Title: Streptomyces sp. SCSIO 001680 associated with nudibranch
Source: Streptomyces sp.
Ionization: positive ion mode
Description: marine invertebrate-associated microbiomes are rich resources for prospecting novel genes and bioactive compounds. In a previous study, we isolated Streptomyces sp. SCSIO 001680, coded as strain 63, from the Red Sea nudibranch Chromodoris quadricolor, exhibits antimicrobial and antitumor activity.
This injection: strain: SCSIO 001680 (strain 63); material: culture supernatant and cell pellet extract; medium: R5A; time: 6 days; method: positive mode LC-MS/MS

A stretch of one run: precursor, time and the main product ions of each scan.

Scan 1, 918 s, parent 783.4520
MZ: 99.125 109.141 123.150 125.164 137.122 139.137 153.112 179.155 263.192 331.208 363.231 407.216 721.447 783.447
Height: 170 221 260 163 604 221 182 270 999 316 166 203 278 303

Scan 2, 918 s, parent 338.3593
MZ: 69.171 83.177 95.169 97.183 109.177 121.171 135.181 321.333 338.358
Height: 36 169 82 128 58 77 70 188 999

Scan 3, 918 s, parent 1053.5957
MZ: 863.509 973.582 991.591 1009.602 1035.583 1053.592
Height: 16 34 999 235 39 904

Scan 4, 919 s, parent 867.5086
MZ: 109.141 123.149 129.157 141.152 193.166 245.185 263.193 281.200 333.223 365.246 377.209 391.259 627.388 867.505
Height: 191 384 683 331 460 188 644 248 999 188 194 286 236 312

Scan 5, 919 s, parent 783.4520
MZ: 99.125 123.149 137.123 139.138 149.154 153.111 179.155 263.192 331.208 407.217 625.372 657.397 721.448 783.448
Height: 199 259 680 207 206 186 291 999 348 225 178 209 285 351

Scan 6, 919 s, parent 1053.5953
MZ: 863.508 973.582 991.591 1009.602 1053.592
Height: 16 36 999 244 981

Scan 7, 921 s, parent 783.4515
MZ: 99.125 109.141 123.149 125.164 137.122 139.137 149.154 153.112 179.155 263.192 331.208 407.217 721.448 783.448
Height: 234 272 298 185 744 238 207 244 303 999 311 179 256 283

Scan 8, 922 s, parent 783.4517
MZ: 99.125 123.149 137.123 139.138 149.154 151.133 153.111 179.155 263.192 331.208 363.230 407.217 721.450 783.448
Height: 187 264 680 216 216 179 224 275 999 362 179 204 308 323

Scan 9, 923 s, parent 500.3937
MZ: 156.137 172.126 210.167 500.391
Height: 119 999 57 638

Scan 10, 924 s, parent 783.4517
MZ: 99.125 109.140 123.150 137.123 139.137 149.155 153.111 179.154 263.192 331.208 407.217 625.372 721.449 783.449
Height: 185 268 280 665 212 214 204 258 999 336 230 178 277 316

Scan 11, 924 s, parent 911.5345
MZ: 123.150 129.157 137.123 149.154 151.133 153.148 179.154 263.192 345.222 377.245 391.259 409.268 421.231 911.532
Height: 513 795 579 546 643 448 539 993 999 810 478 430 856 672

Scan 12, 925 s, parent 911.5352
MZ: 123.149 129.157 137.122 149.154 151.133 153.148 179.154 263.192 345.222 377.244 391.259 409.268 421.230 911.530
Height: 539 746 542 494 632 431 549 987 999 772 500 422 828 522

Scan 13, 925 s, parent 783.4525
MZ: 99.125 109.141 123.149 137.122 139.137 149.154 151.133 153.111 179.155 263.192 331.207 407.217 721.448 783.448
Height: 178 276 291 654 233 215 212 208 313 999 311 209 290 296

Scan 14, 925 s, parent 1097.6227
MZ: 1017.605 1035.618 1053.629 1079.606 1097.618
Height: 39 728 132 33 999

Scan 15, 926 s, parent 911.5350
MZ: 123.150 129.157 149.154 151.133 153.148 179.155 263.192 345.222 377.245 389.207 391.259 409.268 421.231 911.532
Height: 679 734 389 794 599 701 969 999 791 300 441 399 649 487

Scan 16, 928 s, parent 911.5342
MZ: 123.150 129.157 151.133 153.148 179.155 263.192 281.200 345.223 377.245 391.259 409.269 421.230 849.530 911.530
Height: 670 600 794 599 720 942 297 999 819 425 424 640 978 901

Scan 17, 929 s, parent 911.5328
MZ: 123.149 129.158 137.123 151.133 179.154 245.185 263.192 345.222 377.246 391.259 421.231 703.438 849.529 911.530
Height: 104 97 39 106 102 28 152 148 119 70 106 43 999 618

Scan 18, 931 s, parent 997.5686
MZ: 757.445 775.455 819.446 903.538 921.552 935.564 965.538 997.565
Height: 51 44 33 850 91 540 999 408

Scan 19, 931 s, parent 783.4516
MZ: 109.140 123.150 137.122 139.138 149.154 153.111 179.154 263.193 331.207 625.371 657.397 689.419 721.447 783.447
Height: 312 271 674 188 248 181 233 999 278 190 188 172 325 432

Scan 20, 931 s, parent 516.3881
MZ: 156.137 168.133 173.133 196.155 212.145 226.159 240.169 280.231 296.225 348.284 364.278 390.291 498.377 516.385
Height: 196 42 77 115 118 39 47 58 54 66 39 44 93 999

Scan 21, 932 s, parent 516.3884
MZ: 156.136 173.133 182.144 196.154 210.167 212.145 224.178 280.231 296.223 348.284 364.276 390.290 498.376 516.385
Height: 188 73 39 116 132 91 53 51 46 65 45 43 80 999

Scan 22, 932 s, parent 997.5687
MZ: 757.447 819.447 903.537 921.552 935.563 965.537 997.564
Height: 54 24 788 89 516 999 404

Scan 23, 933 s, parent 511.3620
MZ: 149.190 163.201 183.127 187.121 197.138 209.134 211.151 225.127 227.143 239.138 251.137 307.189 319.187 511.360
Height: 189 62 133 429 92 62 59 999 257 227 451 127 66 433

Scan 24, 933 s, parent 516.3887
MZ: 156.137 168.133 173.133 186.136 210.168 212.145 226.158 240.171 280.231 296.224 348.283 364.278 498.376 516.385
Height: 183 33 107 37 121 105 40 41 39 64 65 44 65 999

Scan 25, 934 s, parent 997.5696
MZ: 757.446 775.456 903.538 935.564 965.539 997.566
Height: 55 47 774 507 999 399

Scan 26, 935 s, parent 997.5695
MZ: 757.446 903.539 935.565 965.539 997.566
Height: 48 732 519 999 396

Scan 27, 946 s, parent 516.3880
MZ: 156.136 168.132 172.126 174.141 182.143 194.140 196.154 198.134 210.167 212.146 226.159 265.089 498.376 516.385
Height: 154 27 153 90 52 54 106 28 107 335 104 44 101 999

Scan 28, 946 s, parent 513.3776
MZ: 149.191 161.186 172.125 174.140 187.121 196.154 203.221 210.167 225.127 227.141 251.137 265.148 513.375
Height: 313 115 269 259 815 237 98 197 679 378 348 104 999

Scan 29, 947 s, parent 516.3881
MZ: 133.165 156.136 172.126 174.140 182.143 194.140 196.154 210.167 212.145 224.179 226.158 364.277 498.376 516.385
Height: 33 177 156 91 49 54 121 115 260 32 102 35 165 999

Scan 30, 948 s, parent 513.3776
MZ: 133.165 156.137 172.126 182.144 194.140 196.154 212.145 226.158 498.377
Height: 147 837 519 165 209 518 999 335 789

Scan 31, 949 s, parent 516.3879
MZ: 133.165 156.136 172.126 174.140 182.143 194.140 196.155 210.167 212.146 224.179 226.158 364.278 498.376 516.386
Height: 40 223 114 58 42 40 146 155 189 57 82 83 234 999

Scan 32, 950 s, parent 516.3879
MZ: 133.166 156.136 172.126 174.140 182.144 196.154 210.167 212.145 224.179 226.157 280.231 364.277 498.376 516.385
Height: 58 229 100 46 46 149 167 150 62 55 44 102 295 999

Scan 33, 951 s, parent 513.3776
MZ: 156.136 172.127 187.120 196.155 225.127 227.142 251.137 307.191 364.277 498.376
Height: 619 198 444 535 934 289 521 153 278 999

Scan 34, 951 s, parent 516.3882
MZ: 119.157 133.166 156.136 172.126 182.142 194.140 196.154 210.167 212.146 224.180 364.277 480.368 498.377 516.385
Height: 59 57 269 102 54 39 194 202 137 83 124 42 312 999

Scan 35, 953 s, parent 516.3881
MZ: 156.135 172.125 182.143 196.155 212.145 224.180 364.278 498.374 516.385
Height: 233 76 46 182 200 85 138 276 999

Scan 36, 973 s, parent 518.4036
MZ: 156.136 196.156 224.180 336.284 366.293 500.392 518.401
Height: 100 76 28 27 47 116 999

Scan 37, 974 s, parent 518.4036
MZ: 135.180 156.136 172.126 196.155 210.167 212.146 238.193 336.286 366.292 460.364 482.381 500.391 518.401
Height: 12 111 29 54 61 32 18 22 56 30 35 129 999

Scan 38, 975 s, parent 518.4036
MZ: 156.136 172.126 196.156 210.167 212.146 281.076 299.083 336.286 366.293 378.292 460.362 482.384 500.393 518.401
Height: 107 31 67 67 28 24 19 18 42 22 22 34 119 999

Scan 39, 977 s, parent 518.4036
MZ: 156.136 172.126 210.167 212.147 281.075 350.299 366.293 460.363 500.392 518.401
Height: 106 27 76 35 36 24 53 20 145 999

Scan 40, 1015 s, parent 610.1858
MZ: 147.125 149.103 221.121 239.128 267.027 281.076 285.034 299.084 326.985 355.085 400.995 415.047 577.128 610.183
Height: 353 295 560 226 446 462 344 260 80 999 153 54 65 845

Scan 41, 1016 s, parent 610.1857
MZ: 147.125 149.103 221.122 239.128 267.027 281.076 285.035 299.085 326.985 355.085 400.995 419.006 577.127 610.184
Height: 404 308 633 251 510 460 361 284 68 999 141 66 54 785

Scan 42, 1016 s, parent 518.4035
MZ: 135.181 156.137 196.155 336.286 500.391 518.403
Height: 48 346 155 62 489 999

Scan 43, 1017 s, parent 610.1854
MZ: 147.125 149.103 221.121 239.128 267.027 281.076 285.034 299.084 326.985 355.085 400.996 419.006 577.128 610.182
Height: 382 312 589 215 508 432 359 242 68 999 124 56 66 767

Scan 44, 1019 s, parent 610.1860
MZ: 147.125 149.103 167.107 221.122 239.128 267.027 281.077 285.035 299.084 355.085 400.996 419.007 610.183
Height: 410 351 55 636 269 483 423 419 341 999 167 79 774

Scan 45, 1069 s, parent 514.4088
MZ: 172.126 187.145 198.136 210.168 226.158 240.171 514.408
Height: 617 76 46 620 521 95 999

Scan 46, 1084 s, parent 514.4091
MZ: 172.126 187.146 198.134 210.168 226.159 240.171 514.409
Height: 627 95 31 567 420 108 999

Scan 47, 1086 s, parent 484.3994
MZ: 157.144 168.134 196.156 210.168 484.399
Height: 132 41 999 150 895

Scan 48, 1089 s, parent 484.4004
MZ: 157.144 168.132 196.156 211.175 484.399
Height: 184 37 999 149 813

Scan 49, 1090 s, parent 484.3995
MZ: 81.162 157.144 196.156 484.400
Height: 48 162 999 870

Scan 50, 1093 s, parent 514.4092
MZ: 172.126 187.145 198.134 210.168 226.159 240.171 514.408
Height: 607 111 35 584 472 110 999

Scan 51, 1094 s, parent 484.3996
MZ: 157.144 168.132 196.156 210.167 484.400
Height: 138 44 960 177 999

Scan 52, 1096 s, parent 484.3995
MZ: 157.143 196.156 210.168 484.399
Height: 145 999 136 831

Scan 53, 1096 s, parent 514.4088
MZ: 172.126 187.145 198.135 210.168 226.159 240.171 514.408
Height: 593 72 46 542 509 116 999

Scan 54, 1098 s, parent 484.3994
MZ: 157.144 196.155 211.174 348.286 484.399
Height: 178 999 161 48 871

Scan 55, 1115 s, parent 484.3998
MZ: 157.144 168.133 196.156 210.167 484.399
Height: 159 43 982 162 999

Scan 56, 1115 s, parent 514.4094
MZ: 172.126 187.145 210.168 226.159 240.172 514.408
Height: 635 65 535 445 98 999

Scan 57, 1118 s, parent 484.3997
MZ: 157.144 196.156 210.168 348.284 484.400
Height: 133 999 138 43 969

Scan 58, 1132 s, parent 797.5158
MZ: 81.162 95.169 109.177 123.186 137.195 537.488
Height: 70 162 131 84 50 999

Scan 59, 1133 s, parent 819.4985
MZ: 95.169 283.043 537.488 819.494
Height: 45 999 112 538

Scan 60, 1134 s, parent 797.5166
MZ: 69.170 81.162 95.169 109.177 123.186 137.195 239.270 537.490
Height: 25 56 121 117 76 63 27 999

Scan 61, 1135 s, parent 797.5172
MZ: 83.176 95.169 109.177 123.186 137.196 221.262 537.490
Height: 74 131 117 72 46 16 999

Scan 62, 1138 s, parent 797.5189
MZ: 81.162 95.169 109.177 123.186 207.251 537.489
Height: 98 159 138 83 29 999

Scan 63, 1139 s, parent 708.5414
MZ: 156.121 176.141 690.529 708.538
Height: 29 219 320 999

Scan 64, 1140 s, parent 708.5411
MZ: 156.122 176.141 672.519 690.530 708.538
Height: 35 226 76 274 999

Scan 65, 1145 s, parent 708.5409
MZ: 156.122 176.141 546.491 672.518 690.529 708.538
Height: 37 259 46 119 337 999
